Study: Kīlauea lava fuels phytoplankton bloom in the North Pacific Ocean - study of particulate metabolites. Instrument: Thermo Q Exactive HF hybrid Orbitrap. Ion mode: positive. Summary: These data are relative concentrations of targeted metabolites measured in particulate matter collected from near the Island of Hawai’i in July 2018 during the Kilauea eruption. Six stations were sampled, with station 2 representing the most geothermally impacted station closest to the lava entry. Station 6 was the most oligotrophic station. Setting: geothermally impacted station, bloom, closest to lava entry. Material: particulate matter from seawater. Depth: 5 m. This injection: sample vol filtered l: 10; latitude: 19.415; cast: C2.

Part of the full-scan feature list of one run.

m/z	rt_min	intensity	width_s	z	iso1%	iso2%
349.2465	6.24	3.7e4	2	-	-	-
102.0274	6.25	6.2e4	6	-	-	-
111.5381	6.25	5.4e4	32	-	-	-
111.0206	6.26	5.6e5	2	-	-	-
94.5463	6.26	1.4e5	5	-	-	-
349.2649	6.26	1.4e5	2	-	-	-
299.7125	6.26	5.9e4	2	-	-	-
111.5222	6.26	5.1e4	11	-	-	-
598.4180	6.26	4.7e4	2	-	-	-
380.1917	6.26	3.9e4	3	-	-	-
426.2964	6.27	4.4e4	2	-	-	-
94.5466	6.29	1.4e5	5	-	-	-
551.3811	6.29	4.6e4	3	-	-	-
197.0200	6.30	4.0e4	5	-	-	-
99.0141	6.30	3.9e4	4	-	-	-
102.0410	6.30	7.1e4	4	-	-	-
566.4280	6.30	4.2e4	3	-	-	-
323.1279	6.31	8.0e4	3	-	-	-
203.1278	6.31	8.9e4	3	-	-	-
185.1173	6.31	4.2e4	4	-	-	-
95.0496	6.32	4.1e5	1	-	-	-
162.0676	6.32	7.0e4	2	-	-	-
361.1971	6.32	6.8e4	3	-	-	-
282.1014	6.32	4.4e4	3	-	-	-
182.5810	6.33	6.1e4	3	-	-	-
360.1907	6.33	5.2e4	3	-	-	-
359.1842	6.33	4.1e4	2	-	-	-
188.5635	6.34	2.0e5	4	-	-	-
123.0459	6.34	1.5e5	12	-	-	-
95.0496	6.35	4.0e5	2	-	-	-
102.0413	6.36	7.1e4	5	-	-	-
393.1545	6.36	6.9e4	3	-	-	-
329.1386	6.36	4.9e4	2	-	-	-
410.1812	6.37	8.7e4	2	-	-	-
357.1334	6.37	7.9e4	3	-	-	-
137.0598	6.37	6.4e4	3	-	-	-
375.1442	6.37	4.6e4	2	-	-	-
198.1490	6.37	2.5e5	3	1	13	-
216.1595	6.37	1.6e5	3	-	-	-
102.0276	6.37	7.4e4	3	-	-	-
